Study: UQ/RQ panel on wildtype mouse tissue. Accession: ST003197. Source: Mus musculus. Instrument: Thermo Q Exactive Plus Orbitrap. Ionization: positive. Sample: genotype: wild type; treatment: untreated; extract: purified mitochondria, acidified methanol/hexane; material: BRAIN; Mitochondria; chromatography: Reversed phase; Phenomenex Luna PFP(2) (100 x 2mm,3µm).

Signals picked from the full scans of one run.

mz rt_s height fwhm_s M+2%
754.571 271 7.6e5 4 -
638.605 271 4.0e5 5 -
666.637 271 3.4e5 5 19
616.599 271 3.2e5 4 -
655.569 271 1.6e5 3 -
822.641 272 1.1e7 4 27
734.569 272 1.0e7 5 12
781.580 272 9.5e6 3 -
782.574 272 7.9e6 3 -
850.667 272 7.3e6 5 -
808.599 272 3.8e6 2 -
828.689 272 3.8e6 5 -
776.632 272 3.6e6 3 -
813.698 272 2.6e6 5 -
732.552 272 1.3e6 5 -
650.642 272 8.8e5 5 -
797.557 272 8.2e5 3 -
796.563 272 8.0e5 2 -
658.535 272 7.9e5 3 -
862.670 272 7.6e5 4 -
730.572 272 7.6e5 4 -
780.577 272 6.5e5 4 -
926.763 272 5.9e5 6 -
768.535 272 5.8e5 3 -
702.545 272 5.0e5 4 -
758.576 272 4.6e5 6 -
818.649 272 4.0e5 5 -
756.589 272 3.6e5 5 -
606.540 272 3.4e5 5 -
867.649 272 2.8e5 13 -
831.660 272 2.7e5 5 -
775.597 272 2.2e5 6 -
704.553 272 2.1e5 4 -
720.560 272 2.0e5 3 -
684.543 272 1.9e5 3 -
705.538 272 1.7e5 2 -
774.606 272 3.4e5 5 -
706.534 272 3.1e5 5 -
691.514 272 2.9e5 4 -
744.569 272 2.7e5 6 -
685.392 272 2.6e5 30 -
759.590 272 2.5e5 3 -
684.555 272 1.9e5 5 -
857.627 272 1.7e5 3 -
846.679 273 2.2e6 3 -
607.391 273 1.0e6 3 -
876.688 273 5.2e5 2 21
686.557 273 3.9e5 3 -
680.478 273 3.2e5 3 -
854.715 273 3.1e5 2 -
644.636 273 2.1e5 2 -
772.596 273 1.8e5 5 -
856.735 273 1.7e5 4 -
820.666 274 9.7e5 7 -
799.690 274 5.3e5 6 -
700.576 274 3.6e5 4 -
714.590 274 2.2e5 3 -
936.741 274 1.7e5 4 -
604.508 274 3.8e5 5 -
610.632 274 2.2e5 5 -
603.531 274 2.1e5 10 -
611.614 275 4.7e5 4 -
679.451 275 1.7e5 4 -
853.684 276 1.7e5 7 -
866.645 277 5.2e5 13 -
767.601 277 3.9e5 3 -
647.460 277 8.6e5 3 -
939.827 277 3.9e5 5 -
924.270 281 4.3e5 2 73
796.556 281 1.8e5 2 -
623.386 282 2.3e6 3 10
696.474 282 4.2e5 3 -
679.448 282 2.4e5 2 -
752.532 282 3.5e5 8 -
663.454 283 1.0e8 3 11
680.479 283 3.3e7 5 11
736.542 283 5.5e6 5 14
607.391 283 3.5e6 3 9
812.698 283 2.1e6 7 19
701.408 283 1.9e6 3 19
794.691 283 8.2e5 6 -
663.220 283 7.5e5 3 -
663.688 283 6.2e5 4 -
792.596 283 6.0e5 3 -
836.550 283 4.4e5 3 25
722.517 283 3.0e5 5 102
632.639 283 2.4e5 5 -
663.153 283 2.4e5 3 -
975.770 283 2.3e5 6 32
663.756 283 2.2e5 3 -
680.236 283 2.1e5 4 -
807.405 283 1.8e5 3 -
774.567 283 1.8e5 5 -
806.570 283 1.8e5 7 -
708.510 284 1.2e7 5 13
685.435 284 2.7e6 4 12
750.522 284 1.2e6 6 -
762.564 284 8.2e5 5 28
726.459 284 5.0e5 4 10
797.572 284 2.3e5 7 -
776.556 284 1.7e5 10 -
731.490 284 5.9e5 5 -
796.563 285 2.7e5 2 -
834.683 286 1.8e6 11 -
614.626 286 1.8e5 19 -
679.449 287 7.2e5 3 -
762.591 287 3.5e5 34 -
930.730 287 2.5e5 3 34
836.689 287 4.7e5 8 -
668.598 288 2.2e5 3 -
646.613 289 7.2e5 5 -
616.564 289 6.5e5 3 9
628.603 289 4.9e5 4 -
848.681 289 2.0e5 4 -
620.599 290 4.1e5 6 -
602.588 290 3.0e5 6 -
816.655 291 1.9e5 2 -
799.628 291 1.6e5 2 -
944.741 292 4.4e5 4 27
764.640 293 2.9e5 4 22
790.662 293 2.6e5 4 -
796.578 294 2.9e5 44 -
954.799 295 1.8e5 6 32
959.755 296 2.7e5 4 21
958.757 296 2.3e5 4 -
602.575 296 1.9e5 5 -
998.289 297 2.7e5 4 -
660.616 297 1.7e5 5 20
608.600 297 3.2e5 6 -
634.615 297 2.3e5 7 -
611.630 298 3.7e5 16 -
917.656 299 1.7e5 2 -
938.801 299 1.9e5 6 -
750.408 300 2.5e5 4 51
610.185 302 1.6e6 4 44
670.612 302 6.1e5 5 12
648.630 302 4.2e6 5 11
630.619 302 2.8e6 5 14
610.627 302 8.9e5 16 -
972.772 302 3.5e5 4 25
603.522 302 3.5e5 16 -
685.391 302 2.2e5 28 15
616.588 302 2.2e5 3 -
766.656 303 5.2e5 5 20
771.610 303 3.3e5 5 19
797.615 303 3.1e5 4 -
792.675 303 4.3e5 4 -
740.642 303 2.9e5 5 -
745.594 303 1.9e5 4 -
622.615 306 6.3e5 7 13
604.606 306 4.5e5 7 -
824.657 313 2.3e5 5 -
636.631 315 4.0e5 6 -
618.620 315 2.8e5 7 -
911.733 316 1.8e5 12 -
906.777 316 2.2e5 11 -
794.693 316 1.6e5 7 -
638.658 319 3.5e5 13 -
615.579 322 1.1e6 12 11
684.204 323 8.2e5 4 53
614.626 324 2.1e5 78 -
632.637 325 3.6e5 9 -
895.735 325 1.9e5 7 40
650.645 326 4.6e5 8 14
628.374 326 2.3e5 5 13
869.723 326 2.0e5 6 -
904.762 326 2.8e5 6 -
909.708 326 1.9e5 6 -
699.597 328 6.2e5 5 17
721.580 329 2.0e5 5 12
968.772 329 4.8e5 4 27
795.630 337 3.2e5 6 -
817.610 337 3.0e5 5 24
833.580 337 2.2e5 5 -
812.657 337 5.6e5 7 22
796.610 337 2.6e5 2 -
897.753 342 2.0e5 7 23
944.771 342 2.0e5 5 34
919.728 342 1.8e5 7 -
893.716 343 3.5e5 6 29
888.768 343 2.7e5 6 -
871.739 343 3.0e5 6 21
867.702 345 1.9e5 6 -
808.576 347 1.8e5 81 -
796.583 350 2.5e5 53 -
921.760 355 1.7e5 8 46
890.785 356 2.1e5 10 -
895.738 356 1.8e5 10 -
896.759 358 2.4e5 9 -
758.223 363 4.1e5 7 65
880.722 374 3.3e5 7 24
922.788 381 3.0e5 6 39
896.772 383 1.8e5 6 -
898.780 385 2.1e5 9 -
872.772 388 1.9e5 9 27
640.589 403 5.2e5 22 -
610.572 403 1.6e5 4 -
610.585 406 1.7e5 6 -
668.620 407 6.3e5 41 14
874.789 418 1.7e5 10 -
